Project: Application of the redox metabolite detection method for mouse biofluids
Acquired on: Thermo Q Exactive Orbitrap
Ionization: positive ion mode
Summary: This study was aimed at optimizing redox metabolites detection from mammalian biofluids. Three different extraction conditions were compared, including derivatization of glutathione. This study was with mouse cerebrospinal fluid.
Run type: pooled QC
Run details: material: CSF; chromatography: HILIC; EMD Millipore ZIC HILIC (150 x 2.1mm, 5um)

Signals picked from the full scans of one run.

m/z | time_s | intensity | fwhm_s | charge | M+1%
80.948 | 481 | 5.7e4 | 29 | - | -
339.263 | 481 | 5.5e4 | 53 | - | -
166.053 | 481 | 4.6e4 | 12 | - | -
162.998 | 481 | 4.3e4 | 21 | - | -
273.976 | 481 | 3.7e4 | 17 | - | -
333.010 | 481 | 3.5e4 | 15 | - | -
74.096 | 483 | 2.3e6 | 11 | - | -
130.159 | 483 | 8.4e5 | 26 | - | -
194.117 | 483 | 2.7e5 | 235 | - | -
172.067 | 483 | 9.6e4 | 14 | - | -
183.162 | 483 | 3.7e4 | 24 | - | -
181.008 | 484 | 5.6e5 | 21 | 1 | 5
339.027 | 486 | 8.2e4 | 15 | - | -
196.982 | 486 | 5.1e4 | 15 | - | -
216.018 | 486 | 3.6e4 | 17 | - | -
192.050 | 490 | 1.5e5 | 29 | - | -
576.410 | 490 | 9.0e4 | 14 | 1 | 35
526.431 | 490 | 6.6e4 | 8 | - | -
708.487 | 490 | 4.0e4 | 12 | - | -
556.440 | 490 | 3.8e4 | 12 | - | -
512.415 | 490 | 3.5e4 | 12 | - | -
621.438 | 490 | 3.3e4 | 9 | - | -
380.336 | 490 | 3.3e4 | 44 | - | -
114.091 | 492 | 5.1e5 | 27 | - | -
139.018 | 492 | 1.1e5 | 15 | - | -
128.953 | 493 | 4.6e5 | 11 | - | -
202.990 | 493 | 3.6e4 | 14 | - | -
139.018 | 498 | 1.0e5 | 15 | - | -
236.014 | 499 | 8.8e4 | 20 | - | -
205.068 | 502 | 1.2e5 | 17 | - | -
234.917 | 504 | 6.3e4 | 32 | - | -
186.944 | 504 | 4.7e4 | 33 | - | -
322.909 | 504 | 4.5e4 | 36 | - | -
136.950 | 507 | 4.8e4 | 27 | - | -
244.932 | 507 | 3.9e4 | 32 | - | -
130.159 | 508 | 7.3e5 | 8 | - | -
128.953 | 508 | 6.7e5 | 29 | - | -
202.921 | 508 | 7.6e4 | 30 | - | -
144.927 | 510 | 1.2e5 | 35 | - | -
162.929 | 511 | 4.1e4 | 36 | - | -
203.066 | 514 | 6.0e4 | 17 | - | -
521.381 | 514 | 5.5e4 | 53 | - | -
168.946 | 516 | 5.1e4 | 32 | - | -
225.048 | 516 | 4.5e4 | 17 | - | -
332.094 | 516 | 3.8e4 | 14 | - | -
96.957 | 516 | 3.6e4 | 35 | - | -
74.096 | 517 | 2.6e6 | 27 | - | -
130.159 | 517 | 6.5e5 | 14 | - | -
114.091 | 517 | 5.3e5 | 26 | - | -
310.113 | 517 | 4.4e4 | 12 | - | -
139.018 | 520 | 1.1e5 | 12 | - | -
125.076 | 520 | 5.2e4 | 14 | - | -
441.162 | 522 | 1.6e6 | 15 | 1 | 20
307.026 | 522 | 6.3e4 | 27 | - | -
180.978 | 522 | 4.9e4 | 17 | - | -
211.019 | 522 | 3.5e4 | 15 | - | -
74.096 | 523 | 2.5e6 | 20 | - | -
214.032 | 523 | 1.5e5 | 48 | - | -
120.065 | 523 | 8.3e4 | 17 | - | -
139.018 | 525 | 1.0e5 | 11 | - | -
74.098 | 525 | 3.8e4 | 30 | - | -
187.069 | 525 | 3.4e4 | 17 | - | -
132.077 | 528 | 1.2e6 | 6 | - | -
242.985 | 528 | 1.2e5 | 9 | - | -
435.012 | 528 | 3.7e4 | 14 | - | -
130.159 | 529 | 5.5e5 | 22 | - | -
277.994 | 529 | 3.9e4 | 9 | - | -
165.088 | 531 | 8.0e5 | 15 | - | -
156.077 | 531 | 5.6e5 | 15 | - | -
118.079 | 531 | 9.6e4 | 15 | - | -
616.022 | 531 | 4.8e4 | 30 | - | -
164.085 | 531 | 4.2e4 | 11 | - | -
379.072 | 531 | 3.4e4 | 19 | - | -
418.009 | 534 | 1.6e5 | 30 | - | -
74.096 | 535 | 2.1e6 | 10 | - | -
610.005 | 535 | 4.8e4 | 25 | - | -
493.349 | 535 | 4.4e4 | 66 | - | -
230.027 | 535 | 3.8e4 | 22 | - | -
132.077 | 537 | 2.5e6 | 15 | 1 | 4
234.077 | 537 | 4.0e5 | 21 | 1 | 9
250.050 | 537 | 6.8e4 | 22 | - | -
398.982 | 537 | 6.4e4 | 30 | - | -
261.120 | 537 | 5.7e4 | 21 | - | -
219.995 | 538 | 8.3e5 | 25 | - | -
203.052 | 538 | 3.8e5 | 16 | - | -
232.042 | 538 | 2.4e5 | 32 | 1 | 8
192.050 | 538 | 1.4e5 | 22 | - | -
214.995 | 538 | 1.2e5 | 16 | - | -
90.055 | 538 | 8.3e4 | 16 | - | -
148.060 | 538 | 8.0e4 | 22 | - | -
380.972 | 538 | 7.7e4 | 21 | - | -
500.001 | 538 | 5.3e4 | 22 | - | -
425.994 | 538 | 3.4e4 | 24 | - | -
104.071 | 540 | 2.2e5 | 173 | - | -
368.082 | 540 | 8.4e4 | 15 | - | -
244.079 | 540 | 6.3e4 | 16 | - | -
258.110 | 541 | 8.3e4 | 13 | - | -
235.969 | 541 | 7.7e4 | 25 | - | -
240.047 | 541 | 5.6e4 | 12 | - | -
404.012 | 541 | 3.7e4 | 13 | - | -
377.028 | 541 | 3.6e4 | 18 | - | -
199.021 | 543 | 2.3e6 | 13 | 1 | 7
387.070 | 543 | 1.2e5 | 16 | - | -
581.053 | 543 | 8.1e4 | 19 | 1 | 28
360.060 | 543 | 7.6e4 | 10 | - | -
233.076 | 543 | 3.7e4 | 12 | - | -
389.011 | 543 | 3.7e4 | 18 | - | -
232.997 | 543 | 3.7e4 | 27 | - | -
372.044 | 543 | 3.4e4 | 13 | - | -
383.038 | 544 | 1.2e6 | 12 | 1 | 15
302.994 | 544 | 4.2e5 | 18 | 1 | 7
382.042 | 544 | 3.1e5 | 13 | - | -
567.049 | 544 | 2.9e5 | 18 | 1 | 18
361.056 | 544 | 2.8e5 | 13 | 1 | 15
566.042 | 544 | 2.5e5 | 18 | - | -
375.040 | 544 | 2.5e5 | 19 | 1 | 26
373.037 | 544 | 2.1e5 | 16 | 1 | 11
298.039 | 544 | 2.1e5 | 19 | - | -
378.083 | 544 | 1.5e5 | 12 | 1 | 18
399.011 | 544 | 1.3e5 | 13 | 1 | 15
416.067 | 544 | 1.3e5 | 18 | 1 | 20
281.061 | 544 | 1.3e5 | 33 | 1 | 20
375.053 | 544 | 1.3e5 | 13 | 1 | 17
276.998 | 544 | 1.2e5 | 13 | - | -
301.998 | 544 | 1.1e5 | 18 | - | -
263.002 | 544 | 8.7e4 | 19 | - | -
284.028 | 544 | 8.4e4 | 13 | - | -
461.016 | 544 | 7.5e4 | 15 | - | -
588.024 | 544 | 7.3e4 | 24 | - | -
174.040 | 544 | 6.8e4 | 39 | - | -
351.055 | 544 | 4.8e4 | 13 | - | -
474.004 | 544 | 4.6e4 | 19 | - | -
415.059 | 544 | 4.3e4 | 21 | - | -
377.087 | 544 | 4.2e4 | 13 | - | -
318.968 | 544 | 4.2e4 | 19 | - | -
479.027 | 544 | 4.0e4 | 10 | - | -
129.018 | 544 | 3.3e4 | 16 | - | -
391.018 | 546 | 3.3e5 | 22 | 1 | 16
177.039 | 546 | 2.8e5 | 18 | 1 | 8
256.012 | 546 | 8.9e4 | 36 | - | -
550.065 | 546 | 4.2e4 | 19 | - | -
406.114 | 546 | 4.2e4 | 13 | - | -
575.036 | 546 | 3.7e4 | 16 | - | -
129.066 | 546 | 3.4e4 | 15 | - | -
396.027 | 547 | 1.4e5 | 24 | - | -
126.022 | 547 | 1.1e5 | 15 | - | -
551.072 | 547 | 7.5e4 | 15 | - | -
589.032 | 547 | 7.3e4 | 24 | - | -
141.018 | 547 | 7.1e4 | 18 | - | -
281.012 | 547 | 4.5e4 | 24 | - | -
220.999 | 547 | 4.2e4 | 22 | - | -
251.070 | 547 | 3.3e4 | 68 | - | -
130.054 | 547 | 3.3e4 | 14 | - | -
114.091 | 549 | 5.8e5 | 298 | - | -
611.012 | 549 | 7.9e4 | 29 | - | -
405.020 | 549 | 7.4e4 | 29 | - | -
572.046 | 549 | 5.0e4 | 24 | - | -
603.034 | 549 | 3.3e4 | 25 | - | -
147.076 | 550 | 9.6e6 | 15 | 1 | 5
130.050 | 550 | 7.6e6 | 15 | 1 | 6
74.096 | 550 | 2.7e6 | 27 | - | -
84.044 | 550 | 2.2e5 | 17 | - | -
144.982 | 550 | 1.9e5 | 131 | - | -
397.022 | 550 | 1.3e5 | 29 | 1 | 27
171.076 | 550 | 7.8e4 | 14 | - | -
101.071 | 550 | 6.3e4 | 15 | - | -
98.984 | 550 | 4.8e4 | 69 | - | -
434.990 | 550 | 3.8e4 | 13 | - | -
135.101 | 552 | 6.6e5 | 327 | - | -
148.073 | 552 | 8.1e4 | 12 | - | -
297.041 | 552 | 4.9e4 | 26 | - | -
595.033 | 552 | 3.9e4 | 27 | - | -
221.003 | 553 | 1.0e6 | 35 | 1 | 7
413.000 | 553 | 1.5e5 | 29 | 1 | 18
169.058 | 555 | 7.4e5 | 14 | 1 | 7
419.016 | 555 | 2.4e5 | 15 | 1 | 15
151.048 | 555 | 1.2e5 | 12 | - | -
236.977 | 555 | 1.2e5 | 35 | - | -
617.030 | 555 | 7.8e4 | 14 | - | -
214.986 | 555 | 3.6e4 | 30 | - | -
191.040 | 556 | 1.3e5 | 12 | - | -
152.032 | 556 | 6.3e4 | 14 | - | -
185.032 | 556 | 5.5e4 | 14 | - | -
128.953 | 559 | 3.4e5 | 6 | - | -
277.994 | 559 | 6.6e4 | 18 | - | -
280.027 | 559 | 4.7e4 | 18 | - | -
260.983 | 559 | 3.4e4 | 18 | - | -
242.985 | 561 | 1.7e5 | 17 | - | -
276.960 | 561 | 5.1e4 | 15 | - | -
264.967 | 561 | 4.0e4 | 15 | - | -
139.018 | 564 | 1.1e5 | 14 | - | -
146.980 | 564 | 8.4e4 | 97 | - | -
128.953 | 565 | 5.9e5 | 6 | - | -
365.105 | 565 | 9.7e4 | 21 | 1 | 24
610.983 | 565 | 4.3e4 | 24 | - | -
139.018 | 570 | 1.4e5 | 30 | - | -
74.096 | 571 | 3.0e6 | 27 | - | -
162.076 | 571 | 7.3e4 | 26 | - | -
130.159 | 573 | 4.5e5 | 35 | - | -
125.038 | 573 | 3.8e4 | 17 | - | -
98.984 | 573 | 3.4e4 | 11 | - | -
168.946 | 578 | 6.1e4 | 33 | - | -
128.953 | 579 | 7.9e5 | 20 | - | -
154.074 | 579 | 8.6e4 | 14 | - | -
164.067 | 582 | 1.3e5 | 425 | - | -
111.092 | 582 | 7.5e4 | 129 | - | -
268.893 | 582 | 3.8e4 | 35 | - | -
322.909 | 584 | 5.3e4 | 35 | - | -
136.950 | 585 | 8.2e4 | 27 | - | -
234.917 | 585 | 7.9e4 | 35 | - | -
74.096 | 587 | 2.9e6 | 6 | - | -
113.107 | 587 | 1.0e5 | 110 | - | -
182.165 | 587 | 8.1e4 | 126 | - | -
244.932 | 587 | 4.5e4 | 43 | - | -
186.944 | 590 | 7.1e4 | 42 | - | -
82.014 | 590 | 5.5e4 | 51 | - | -
98.984 | 590 | 4.1e4 | 20 | - | -
140.959 | 590 | 3.9e4 | 42 | - | -
274.910 | 590 | 3.7e4 | 36 | - | -
176.103 | 591 | 4.1e4 | 14 | - | -
139.123 | 594 | 3.3e5 | 71 | - | -
210.196 | 597 | 9.6e4 | 122 | - | -
184.181 | 597 | 7.1e4 | 90 | - | -
157.133 | 597 | 5.6e4 | 117 | - | -
125.038 | 597 | 3.3e4 | 41 | - | -
241.129 | 602 | 5.6e4 | 14 | - | -
278.012 | 602 | 5.0e4 | 32 | - | -
292.955 | 602 | 4.3e4 | 38 | - | -
255.008 | 605 | 2.4e5 | 29 | - | -
156.077 | 605 | 6.8e4 | 19 | - | -
249.999 | 607 | 4.8e4 | 26 | - | -
235.056 | 607 | 4.5e4 | 28 | - | -
98.984 | 607 | 3.9e4 | 33 | - | -
174.998 | 609 | 2.0e5 | 29 | - | -
166.071 | 609 | 1.7e5 | 21 | - | -
236.998 | 609 | 1.3e5 | 26 | - | -
469.017 | 609 | 5.2e4 | 21 | - | -
276.118 | 609 | 3.6e4 | 13 | - | -
156.987 | 611 | 1.6e5 | 32 | - | -
451.007 | 611 | 1.2e5 | 23 | - | -
293.989 | 611 | 6.5e4 | 35 | - | -
251.033 | 611 | 5.4e4 | 22 | - | -
193.008 | 611 | 4.8e4 | 32 | - | -
269.044 | 611 | 3.4e4 | 29 | - | -
196.980 | 613 | 1.9e5 | 35 | - | -
144.987 | 613 | 8.2e4 | 28 | - | -
365.105 | 615 | 5.4e4 | 27 | - | -
139.018 | 618 | 1.3e5 | 13 | - | -
150.998 | 631 | 3.6e4 | 24 | - | -
128.953 | 637 | 8.2e5 | 15 | - | -
296.956 | 648 | 4.7e4 | 22 | - | -
290.948 | 648 | 3.8e4 | 24 | - | -
314.967 | 648 | 3.6e4 | 26 | - | -
274.974 | 650 | 2.6e5 | 22 | - | -
268.966 | 650 | 5.3e4 | 18 | - | -
292.972 | 650 | 5.1e4 | 20 | - | -
162.998 | 650 | 4.9e4 | 20 | - | -
294.006 | 650 | 4.2e4 | 22 | - | -
504.979 | 650 | 3.6e4 | 13 | - | -
380.939 | 650 | 3.6e4 | 24 | - | -
252.992 | 653 | 4.7e5 | 18 | 1 | 7
482.997 | 653 | 8.8e4 | 13 | - | -
308.950 | 653 | 7.1e4 | 26 | - | -
216.018 | 653 | 3.9e4 | 22 | - | -
356.966 | 653 | 3.8e4 | 22 | - | -
330.932 | 653 | 3.4e4 | 28 | - | -
181.008 | 655 | 2.5e5 | 26 | - | -
309.984 | 655 | 7.9e4 | 24 | - | -
203.052 | 655 | 3.7e4 | 18 | - | -
130.159 | 657 | 3.0e5 | 79 | 1 | 10
240.033 | 657 | 3.4e4 | 18 | - | -
128.953 | 664 | 7.4e5 | 22 | - | -
139.050 | 670 | 4.6e4 | 225 | - | -
308.885 | 675 | 3.5e4 | 35 | - | -
128.953 | 677 | 8.7e5 | 11 | - | -
104.107 | 677 | 1.0e5 | 28 | - | -
139.018 | 679 | 1.5e5 | 15 | - | -
98.984 | 679 | 4.3e4 | 20 | - | -
128.953 | 690 | 8.8e5 | 9 | - | -
144.927 | 690 | 1.3e5 | 101 | - | -
74.096 | 692 | 2.2e6 | 46 | - | -
123.040 | 692 | 2.2e5 | 318 | - | -
141.051 | 692 | 7.9e4 | 537 | - | -
184.181 | 694 | 3.5e4 | 59 | - | -
164.136 | 694 | 3.5e4 | 77 | - | -
139.018 | 696 | 1.5e5 | 15 | - | -
196.941 | 699 | 4.8e4 | 18 | - | -
231.950 | 699 | 3.9e4 | 13 | - | -
190.924 | 699 | 3.5e4 | 13 | - | -
156.948 | 701 | 8.2e4 | 15 | - | -
230.916 | 701 | 5.9e4 | 13 | - | -
217.007 | 701 | 4.6e4 | 15 | - | -
576.409 | 705 | 3.6e4 | 33 | - | -
240.956 | 707 | 3.6e4 | 24 | - | -
128.953 | 714 | 8.1e5 | 9 | - | -
164.920 | 714 | 1.8e5 | 22 | - | -
142.938 | 714 | 1.2e5 | 22 | - | -
204.913 | 714 | 4.3e4 | 22 | - | -
239.922 | 714 | 3.6e4 | 26 | - | -
137.984 | 725 | 5.0e4 | 382 | - | -
98.984 | 727 | 4.6e4 | 53 | - | -
122.006 | 729 | 5.6e4 | 471 | - | -
243.965 | 729 | 4.2e4 | 22 | - | -
130.159 | 736 | 2.6e5 | 24 | - | -
74.096 | 738 | 1.9e6 | 15 | - | -
128.953 | 742 | 9.6e5 | 28 | - | -
97.991 | 742 | 1.5e5 | 328 | - | -
162.076 | 742 | 4.5e4 | 134 | - | -
576.409 | 749 | 3.5e4 | 24 | - | -
139.018 | 753 | 1.4e5 | 26 | - | -
74.096 | 756 | 1.8e6 | 15 | - | -
100.024 | 756 | 3.6e4 | 250 | - | -
284.196 | 756 | 3.5e4 | 147 | - | -
127.075 | 758 | 4.3e4 | 256 | - | -
135.101 | 762 | 5.6e5 | 39 | - | -
74.096 | 764 | 1.5e6 | 9 | - | -
220.919 | 764 | 3.4e4 | 120 | - | -
189.160 | 769 | 4.0e4 | 15 | - | -
74.096 | 773 | 1.8e6 | 46 | - | -
128.953 | 773 | 1.0e6 | 77 | - | -
139.018 | 778 | 1.3e5 | 7 | - | -
135.101 | 780 | 6.0e5 | 22 | - | -
139.018 | 788 | 1.2e5 | 11 | - | -
140.959 | 788 | 4.2e4 | 269 | - | -
260.912 | 788 | 3.3e4 | 231 | - | -
266.914 | 793 | 3.5e4 | 79 | - | -
139.018 | 797 | 1.3e5 | 9 | - | -
218.895 | 799 | 4.0e4 | 247 | - | -
135.101 | 802 | 5.3e5 | 11 | - | -
130.159 | 802 | 2.6e5 | 115 | - | -
120.972 | 804 | 5.9e4 | 379 | - | -
308.885 | 806 | 4.7e4 | 234 | - | -
322.909 | 808 | 4.1e4 | 146 | - | -
203.955 | 817 | 6.1e4 | 262 | - | -
98.984 | 821 | 3.6e4 | 55 | - | -
139.018 | 826 | 1.3e5 | 11 | - | -
274.910 | 832 | 5.0e4 | 273 | - | -
128.953 | 834 | 1.0e6 | 19 | - | -
135.101 | 837 | 6.2e5 | 53 | - | -
136.950 | 837 | 1.4e5 | 322 | - | -
147.113 | 846 | 1.3e5 | 22 | - | -
130.086 | 849 | 9.8e4 | 26 | - | -
155.127 | 849 | 4.4e4 | 22 | - | -
98.984 | 853 | 3.6e4 | 17 | - | -
139.018 | 855 | 1.2e5 | 17 | - | -
74.096 | 856 | 1.9e6 | 9 | - | -
128.953 | 859 | 1.0e6 | 39 | - | -
98.984 | 864 | 3.8e4 | 9 | - | -
74.096 | 867 | 2.1e6 | 32 | - | -
139.018 | 868 | 1.3e5 | 11 | - | -
135.101 | 871 | 5.8e5 | 41 | - | -
98.984 | 874 | 4.3e4 | 29 | - | -
175.119 | 885 | 4.8e5 | 24 | 1 | 7
130.159 | 885 | 1.9e5 | 223 | - | -
185.127 | 889 | 5.1e5 | 24 | - | -
139.018 | 889 | 1.2e5 | 15 | - | -
74.096 | 891 | 1.9e6 | 5 | - | -
139.123 | 891 | 2.1e5 | 36 | - | -
197.008 | 892 | 3.5e4 | 215 | - | -
123.040 | 894 | 1.9e5 | 137 | - | -
74.096 | 895 | 1.9e6 | 29 | - | -
139.123 | 895 | 2.2e5 | 8 | - | -
139.018 | 895 | 1.4e5 | 14 | - | -
96.957 | 895 | 8.0e4 | 536 | - | -
128.953 | 897 | 9.9e5 | 24 | - | -
139.018 | 912 | 1.2e5 | 20 | - | -
135.101 | 913 | 6.1e5 | 154 | - | -
98.984 | 916 | 3.4e4 | 12 | - | -
139.123 | 918 | 2.7e5 | 23 | - | -
74.096 | 919 | 1.7e6 | 5 | - | -
74.096 | 925 | 1.7e6 | 15 | - | -
236.897 | 925 | 5.7e4 | 259 | - | -
98.984 | 925 | 3.9e4 | 20 | - | -
128.953 | 930 | 9.1e5 | 15 | - | -
139.123 | 935 | 2.6e5 | 20 | - | -
139.018 | 936 | 1.2e5 | 20 | - | -
74.096 | 942 | 1.6e6 | 69 | - | -
98.984 | 944 | 3.6e4 | 6 | - | -
98.984 | 948 | 4.0e4 | 27 | - | -
139.018 | 950 | 1.1e5 | 8 | - | -
130.933 | 951 | 4.1e4 | 269 | - | -
97.991 | 957 | 1.3e5 | 57 | - | -
128.953 | 962 | 8.7e5 | 23 | - | -
139.123 | 965 | 3.0e5 | 78 | - | -
139.018 | 968 | 1.2e5 | 27 | - | -
128.953 | 986 | 8.1e5 | 8 | - | -
136.950 | 989 | 1.3e5 | 86 | - | -
100.024 | 995 | 3.6e4 | 77 | - | -
128.953 | 1002 | 8.2e5 | 56 | - | -
123.040 | 1002 | 1.5e5 | 112 | - | -
139.018 | 1002 | 1.3e5 | 20 | - | -
98.984 | 1011 | 4.2e4 | 51 | - | -
221.017 | 1019 | 5.4e4 | 158 | - | -
114.091 | 1025 | 5.6e5 | 87 | - | -
280.983 | 1033 | 6.2e4 | 213 | - | -
351.937 | 1034 | 1.4e5 | 204 | - | -
139.018 | 1037 | 1.1e5 | 24 | - | -
375.902 | 1040 | 3.9e4 | 169 | - | -
98.984 | 1042 | 3.8e4 | 33 | - | -
375.937 | 1045 | 7.9e4 | 190 | - | -
